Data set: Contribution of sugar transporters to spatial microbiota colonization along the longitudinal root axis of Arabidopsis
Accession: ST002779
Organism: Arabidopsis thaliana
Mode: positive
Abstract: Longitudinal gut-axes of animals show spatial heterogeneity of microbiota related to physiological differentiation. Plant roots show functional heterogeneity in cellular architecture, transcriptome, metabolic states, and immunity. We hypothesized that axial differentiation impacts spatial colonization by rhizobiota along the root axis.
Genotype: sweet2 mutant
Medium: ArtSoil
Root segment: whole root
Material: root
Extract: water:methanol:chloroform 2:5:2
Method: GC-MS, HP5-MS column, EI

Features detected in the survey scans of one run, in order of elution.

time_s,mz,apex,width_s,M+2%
814,346.1,3.8e3,3,-
814,332.1,3.2e3,2,-
814,105.0,3.1e3,6,-
815,169.0,1.6e4,2,-
815,331.1,7.7e3,2,-
815,317.1,7.0e3,2,-
815,255.1,4.9e3,3,-
815,271.1,3.8e3,3,-
815,435.2,3.8e3,2,26
815,177.0,3.8e3,2,-
815,81.0,3.3e3,3,-
815,392.1,3.0e3,3,-
815,360.1,2.6e3,2,-
815,270.0,2.5e3,2,-
815,253.0,4.6e3,2,-
818,333.1,5.5e3,2,-
818,277.1,3.8e3,2,-
819,152.0,5.2e3,2,-
821,199.0,2.9e3,2,-
821,201.1,7.2e3,2,-
821,193.0,2.6e3,2,-
821,97.0,2.6e3,4,-
821,317.1,1.0e4,2,20
821,221.1,9.6e3,2,13
821,251.0,6.1e3,2,-
821,248.0,3.2e3,2,-
821,104.0,3.0e3,2,-
821,247.1,1.1e4,2,-
821,140.0,3.0e3,2,-
822,188.1,5.0e3,3,-
822,220.0,3.8e3,2,-
822,253.0,2.6e3,2,-
822,257.1,4.3e3,3,-
822,356.1,3.2e3,2,-
822,299.1,1.2e4,2,19
822,174.0,3.9e3,4,-
822,172.1,3.8e3,3,-
823,314.1,3.1e3,3,-
825,333.1,6.1e3,2,18
825,276.1,2.9e3,3,-
825,103.0,1.5e4,5,-
825,205.1,9.2e3,2,-
825,307.1,8.0e3,2,-
825,305.1,7.2e3,2,-
825,189.0,6.8e3,3,-
825,277.1,5.2e3,2,-
825,306.1,2.5e3,2,-
825,206.1,2.5e3,3,-
825,331.1,3.2e3,3,-
828,204.1,4.9e3,2,-
828,118.0,3.7e3,3,-
829,93.0,2.9e3,3,-
829,214.1,9.8e3,2,-
829,121.0,7.9e3,2,5
829,120.0,6.3e3,2,-
830,91.0,3.7e3,3,-
830,133.0,1.6e4,3,-
830,219.0,4.0e3,3,-
830,174.0,2.5e3,3,-
831,218.1,5.7e3,2,-
831,116.1,5.2e3,2,-
831,115.0,4.3e3,3,-
831,307.1,3.9e3,2,-
831,156.0,3.7e3,3,-
831,346.1,3.1e3,2,27
831,244.1,1.7e4,2,15
831,128.1,1.7e4,2,-
831,258.1,9.3e3,2,21
831,172.1,7.4e3,2,-
831,129.0,5.9e3,3,-
831,186.1,3.6e3,2,-
831,82.0,2.8e3,2,-
831,154.0,2.6e3,3,-
831,216.0,2.5e3,2,-
831,451.2,2.5e3,2,-
831,392.2,1.4e4,3,17
831,302.1,9.9e3,3,16
831,89.0,4.2e3,4,-
831,276.1,6.6e3,3,10
832,204.1,1.6e4,2,-
832,205.0,5.1e3,4,-
833,477.0,2.5e3,2,16
833,324.9,8.5e3,2,-
833,475.0,7.1e3,2,-
833,476.0,3.8e3,2,-
833,265.0,3.0e3,3,-
833,145.0,2.7e3,3,-
833,207.0,2.3e4,2,16
833,401.0,1.8e4,2,30
833,267.0,9.1e3,2,-
833,295.1,9.1e3,2,23
833,326.9,5.9e3,2,22
833,415.0,3.9e3,2,-
833,268.0,2.9e3,2,-
833,413.0,2.8e3,2,-
833,489.1,2.8e3,2,-
833,461.0,2.5e3,2,-
834,459.0,7.4e3,2,-
835,387.1,3.6e3,3,-
835,227.0,6.0e3,2,-
835,315.1,5.2e3,2,-
835,246.1,4.7e3,2,-
835,211.0,3.2e3,2,-
836,299.0,1.0e4,2,-
836,392.1,2.8e3,2,-
837,193.0,4.8e3,2,-
838,199.1,5.1e3,4,-
838,174.1,6.5e3,2,-
838,203.0,2.6e3,4,-
838,142.1,1.3e4,3,-
839,189.0,5.0e3,4,-
839,157.1,1.7e4,2,10
839,256.1,1.3e4,2,-
839,141.0,3.5e3,3,-
839,70.0,3.5e3,2,-
839,175.0,2.9e3,4,-
840,218.1,6.5e3,5,-
840,84.0,2.9e3,3,-
840,171.0,3.6e3,3,-
840,172.0,2.7e3,5,-
840,244.1,2.6e3,3,-
840,144.0,2.6e3,3,-
840,117.0,1.0e4,3,-
840,333.1,8.7e3,3,20
840,292.1,5.6e3,2,-
840,219.1,4.7e3,4,-
840,116.0,3.6e3,4,-
840,190.0,3.2e3,3,-
840,257.1,1.7e4,3,30
840,111.0,2.5e3,2,-
841,465.2,2.3e4,2,21
841,217.1,2.0e4,4,-
841,129.0,1.4e4,3,-
841,143.0,6.7e3,4,-
841,67.0,6.6e3,2,-
841,319.1,5.9e3,3,24
841,72.1,5.8e3,3,-
841,215.1,5.1e3,2,-
841,437.2,3.3e3,2,23
841,99.0,2.7e3,3,-
841,183.0,1.8e4,2,-
841,305.1,1.7e4,2,21
841,133.0,1.6e4,3,-
841,221.1,1.4e4,2,16
841,231.1,1.0e4,2,22
841,303.1,6.0e3,2,-
841,185.0,6.0e3,2,-
841,229.1,5.5e3,2,-
841,115.0,5.2e3,3,-
841,301.1,5.0e3,2,-
841,245.0,4.2e3,3,-
841,163.0,3.3e3,2,-
841,291.1,3.3e3,2,-
841,331.1,2.9e3,2,-
841,201.0,2.6e3,4,-
841,285.0,7.1e3,2,-
841,156.0,3.2e3,4,-
845,160.1,9.5e3,2,-
845,132.0,1.1e4,2,-
845,262.1,2.8e3,2,-
845,201.0,2.6e3,3,-
845,117.0,2.4e4,4,-
845,285.2,2.4e4,2,7
845,129.0,1.0e4,3,-
845,145.0,6.4e3,2,-
845,346.2,3.4e3,2,-
845,257.1,3.1e3,3,-
846,204.1,1.6e4,2,-
846,217.1,1.8e4,3,-
846,437.2,6.8e3,2,21
846,205.1,5.2e3,3,-
846,218.1,9.1e3,3,-
846,191.1,6.0e3,3,-
847,231.1,4.3e3,3,-
847,203.0,2.7e3,3,-
847,219.1,6.0e3,3,-
847,189.0,4.9e3,6,-
847,118.0,3.0e3,4,-
847,292.1,1.5e4,3,16
847,333.1,1.5e4,2,21
847,305.1,5.0e3,3,-
847,277.1,3.2e3,3,-
852,173.0,5.0e3,3,-
852,316.1,9.4e3,2,12
852,174.1,7.9e3,2,-
852,172.0,3.1e3,3,-
856,379.1,4.0e3,2,21
857,132.0,3.4e3,3,-
857,189.0,1.0e4,3,-
857,101.0,8.4e3,3,-
857,172.1,7.1e3,2,-
857,200.0,4.0e3,2,-
857,261.0,2.9e3,3,-
857,113.0,2.7e3,3,-
857,102.0,2.7e3,4,-
857,217.1,2.3e4,7,-
857,103.0,1.8e4,4,16
857,117.0,1.6e4,3,21
857,149.0,1.4e4,6,-
857,89.0,1.4e4,2,-
857,191.1,9.1e3,4,-
857,218.1,8.1e3,5,-
857,205.1,7.9e3,6,-
857,116.0,7.2e3,3,-
857,72.1,6.8e3,3,-
857,176.0,6.7e3,2,-
857,258.1,5.1e3,2,-
857,163.0,4.8e3,2,22
857,230.1,4.6e3,2,-
857,214.1,4.5e3,2,-
857,190.0,4.5e3,2,-
857,288.1,4.5e3,2,-
857,216.0,3.6e3,2,-
857,115.0,3.5e3,3,-
857,304.0,3.0e3,1,-
857,229.0,3.0e3,3,-
857,248.1,2.9e3,4,-
857,99.0,2.8e3,3,-
857,135.0,2.7e3,4,-
857,145.0,2.7e3,3,-
857,234.0,2.6e3,2,-
857,406.1,2.6e3,2,19
857,186.0,2.5e3,2,-
857,246.1,2.4e4,6,-
857,231.1,1.5e4,2,-
857,143.0,1.2e4,3,-
857,257.1,5.8e3,6,-
857,156.1,4.8e3,3,-
857,264.1,4.8e3,2,-
857,232.0,4.7e3,2,-
857,244.1,4.7e3,4,-
857,319.1,4.3e3,6,-
857,215.0,3.6e3,3,-
857,272.0,3.5e3,3,-
857,228.1,3.3e3,2,-
857,332.1,3.2e3,2,-
857,110.0,3.1e3,2,-
857,128.0,2.9e3,4,-
857,233.0,2.8e3,2,-
858,285.1,4.7e3,2,-
858,361.1,3.9e3,2,-
858,203.0,3.7e3,6,-
859,335.1,1.4e4,4,-
859,247.1,1.1e4,6,-
859,83.0,3.1e3,6,-
859,243.1,6.8e3,5,-
859,333.1,3.3e3,4,-
859,275.1,3.3e3,2,-
859,220.0,2.9e3,7,-
860,308.1,3.5e3,2,-
861,204.1,9.6e3,6,-
861,347.1,3.5e3,5,-
862,264.1,2.5e4,2,10
862,279.1,6.6e3,2,-
862,192.0,3.2e3,2,-
863,207.0,9.7e3,2,15
863,295.1,7.2e3,2,-
863,296.1,2.6e3,2,-
863,221.1,2.2e4,2,13
863,281.0,7.8e3,2,20
863,175.0,7.2e3,2,-
863,369.1,3.7e3,1,26
863,242.0,3.4e3,2,-
864,219.1,7.1e3,9,-
864,159.0,5.4e3,2,-
864,271.1,4.9e3,2,-
864,345.1,3.1e3,4,-
864,307.1,3.0e3,2,-
866,213.1,3.4e3,2,-
867,228.1,7.1e3,2,-
868,241.1,3.3e3,3,-
868,180.0,2.5e3,2,-
869,179.0,7.5e3,2,-
869,110.0,5.9e3,2,-
869,361.1,5.3e3,2,20
870,157.0,1.8e4,2,-
870,245.1,7.7e3,3,-
870,158.0,4.0e3,2,-
870,246.1,3.7e3,3,-
871,316.1,1.6e4,2,13
871,288.1,3.5e3,3,-
872,263.1,5.0e3,2,21
872,291.1,4.3e3,2,-
872,216.0,2.5e3,3,-
872,172.1,8.1e3,2,-
872,242.0,3.2e3,2,-
872,114.0,2.7e3,3,-
872,256.1,2.6e3,2,-
872,277.1,2.0e4,2,16
872,364.2,1.4e4,2,-
872,335.1,7.3e3,2,17
872,231.1,4.5e3,4,-
872,202.0,3.9e3,2,-
872,366.2,2.5e3,2,-
875,306.1,9.5e3,2,-
875,365.2,1.4e4,2,16
875,345.1,5.9e3,2,-
875,163.0,4.7e3,3,-
875,233.1,4.2e3,2,-
875,177.0,2.9e3,3,-
875,129.0,2.1e4,2,-
875,220.1,1.3e4,2,-
875,89.0,1.0e4,3,-
875,435.2,9.5e3,2,23
875,221.0,8.5e3,3,-
875,301.1,6.7e3,2,-
875,361.1,5.4e3,2,21
875,271.1,5.1e3,2,-
875,375.1,5.1e3,2,-
875,169.0,5.0e3,2,-
875,406.2,3.6e3,2,-
875,321.1,3.1e3,2,-
875,348.1,3.0e3,2,-
875,376.1,2.8e3,3,-
876,191.1,2.2e4,2,12
876,335.1,1.5e4,2,10
876,319.1,1.4e4,2,-
876,229.1,9.5e3,2,-
876,230.1,9.4e3,2,-
876,216.1,8.7e3,2,-
876,142.0,7.0e3,7,-
876,198.0,6.2e3,2,-
876,145.1,5.2e3,2,-
876,156.0,4.8e3,2,-
876,291.1,4.4e3,3,-
876,119.0,4.3e3,3,-
876,135.0,4.2e3,3,-
876,466.2,4.0e3,2,27
876,197.0,3.8e3,2,-
876,61.0,3.3e3,2,-
876,451.2,2.5e3,2,14
876,347.1,2.5e3,2,-
876,343.1,2.5e3,2,-
876,101.0,2.5e4,2,-
876,159.0,2.2e4,2,-
876,158.0,2.0e4,2,-
876,242.1,2.0e4,2,-
876,246.1,1.9e4,2,-
876,102.0,1.8e4,2,-
876,143.0,1.8e4,2,-
876,288.1,1.8e4,2,-
876,260.1,1.6e4,2,-
876,215.1,1.5e4,2,-
876,175.1,1.4e4,2,-
876,302.1,1.3e4,2,-
876,303.1,1.3e4,2,-
876,231.1,1.2e4,2,-
876,257.1,1.1e4,2,-
876,84.0,1.0e4,2,-
876,314.1,8.7e3,2,-
876,70.0,8.0e3,2,-
876,85.0,7.5e3,2,-
876,285.1,7.4e3,2,-
876,199.0,7.4e3,2,-
876,141.0,7.4e3,2,-
876,114.0,6.7e3,3,-
876,228.0,6.6e3,2,-
876,155.0,6.4e3,2,-
876,144.0,6.3e3,2,-
876,118.0,5.7e3,2,-
876,241.1,5.3e3,2,-
876,113.0,5.3e3,2,-
876,304.1,5.1e3,2,-
876,71.0,4.9e3,2,-
876,161.0,4.8e3,2,-
876,232.1,4.6e3,2,-
876,208.1,4.4e3,2,-
876,273.1,4.1e3,2,-
876,341.1,4.1e3,2,-
876,87.0,4.0e3,2,-
876,176.0,4.0e3,2,-
876,227.0,4.0e3,2,-
876,286.1,3.8e3,2,-
876,270.0,3.4e3,3,-
876,290.1,3.3e3,2,-
876,340.1,3.1e3,2,-
876,269.0,2.9e3,2,-
876,287.1,2.6e3,2,-
876,99.0,2.6e4,2,-
876,259.1,2.2e4,2,-
876,203.1,1.9e4,2,-
876,318.1,1.8e4,2,-
876,115.0,1.7e4,2,-
876,315.1,1.4e4,2,-
876,86.0,1.3e4,2,-
876,186.1,1.2e4,2,-
876,329.1,1.1e4,2,-
876,200.1,1.0e4,2,-
876,289.1,7.9e3,2,-
876,160.0,7.6e3,2,-
876,185.0,5.5e3,2,-
876,213.1,5.4e3,2,-
876,214.1,5.4e3,2,-
876,105.0,5.0e3,3,-
876,128.0,3.7e3,2,-
876,272.1,3.5e3,2,-
876,170.0,3.5e3,2,-
876,256.1,3.1e3,2,-
876,98.0,2.8e3,2,-
876,240.0,2.7e3,2,-
